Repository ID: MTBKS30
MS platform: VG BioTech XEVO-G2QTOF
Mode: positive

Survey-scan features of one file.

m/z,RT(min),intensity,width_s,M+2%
97.967,0.10,9.0e1,3,-
141.957,0.14,3.9e1,2,-
97.970,0.19,1.1e2,3,-
141.960,0.29,6.8e1,4,-
97.970,0.44,9.0e1,6,-
141.954,0.44,7.6e1,3,-
141.961,0.48,5.2e1,8,-
141.959,0.59,6.7e1,2,-
182.962,0.75,5.1e2,5,-
179.049,0.98,4.6e2,3,-
162.023,0.99,2.8e2,3,-
233.058,0.99,2.8e2,3,-
116.013,0.99,6.1e1,6,-
87.006,1.39,5.1e1,7,-
68.997,1.42,1.2e2,12,-
111.004,1.48,6.6e1,10,-
111.008,1.52,9.8e1,7,-
121.084,2.26,1.7e2,1,-
103.054,2.27,2.2e2,3,-
120.078,2.33,2.9e2,2,-
163.039,2.68,1.1e3,3,-
709.193,2.69,1.6e2,4,-
341.064,2.71,4.6e1,6,-
500.133,2.71,4.1e1,6,-
708.190,2.74,5.8e1,4,-
710.188,2.75,3.4e1,5,-
273.059,2.76,5.2e1,3,-
132.083,2.83,3.8e1,1,-
355.103,2.88,9.6e1,1,-
517.140,2.88,8.5e1,3,-
448.109,2.89,1.2e2,3,-
447.118,2.90,3.0e2,3,-
129.051,2.90,4.1e1,3,-
117.035,3.07,4.6e2,7,-
107.050,3.07,4.9e1,2,-
163.039,3.08,1.1e4,5,2
145.028,3.08,1.1e3,5,-
135.044,3.08,8.1e2,5,-
355.103,3.08,5.3e2,3,-
89.040,3.09,8.4e1,3,-
